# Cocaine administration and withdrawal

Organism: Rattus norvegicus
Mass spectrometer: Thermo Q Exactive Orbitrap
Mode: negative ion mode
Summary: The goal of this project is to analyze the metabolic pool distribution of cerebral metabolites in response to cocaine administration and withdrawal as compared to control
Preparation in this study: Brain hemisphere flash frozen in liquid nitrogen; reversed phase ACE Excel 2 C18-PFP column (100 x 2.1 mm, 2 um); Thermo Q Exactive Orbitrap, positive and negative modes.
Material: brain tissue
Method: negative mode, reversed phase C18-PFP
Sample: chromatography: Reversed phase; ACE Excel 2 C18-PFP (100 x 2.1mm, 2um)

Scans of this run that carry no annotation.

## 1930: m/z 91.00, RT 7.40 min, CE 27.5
90.88	100
88.99	3
71.00	8
58.91	6

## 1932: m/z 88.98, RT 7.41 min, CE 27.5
88.97	100
87.94	4

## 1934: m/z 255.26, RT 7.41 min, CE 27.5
255.16	21
246.91	8
245.83	14
239.99	6
238.85	5
236.88	100
236.05	17
232.95	11
210.89	5
182.94	6

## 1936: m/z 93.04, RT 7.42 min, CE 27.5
92.90	100

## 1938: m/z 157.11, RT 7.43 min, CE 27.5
157.03	100
139.13	2
138.09	1
129.03	1
113.94	1
113.02	6
110.99	3
100.89	4
95.00	1
61.00	1

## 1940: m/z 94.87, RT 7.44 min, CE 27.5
95.00	100
94.28	20

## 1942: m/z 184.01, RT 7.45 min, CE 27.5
167.15	12
166.00	12
165.02	100
155.17	19
140.00	22
139.06	86
124.99	17
101.15	14
89.04	60
69.10	42

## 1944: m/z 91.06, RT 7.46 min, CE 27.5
90.93	100
88.81	4
70.96	8
59.05	7

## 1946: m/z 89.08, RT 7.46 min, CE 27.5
88.86	100
58.95	1

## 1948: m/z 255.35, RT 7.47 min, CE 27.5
255.14	36
247.09	33
246.03	10
237.81	24
236.85	100
235.91	18
234.99	9
223.67	7
213.02	7
210.98	17

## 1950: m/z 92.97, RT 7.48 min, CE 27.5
92.95	100
72.92	1

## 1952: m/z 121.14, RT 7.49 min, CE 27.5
120.92	100
76.89	6

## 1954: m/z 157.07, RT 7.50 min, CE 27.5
157.00	100
138.99	6
137.85	1
129.01	2
128.07	2
113.10	9
112.12	3
110.95	1
98.95	2
85.98	1
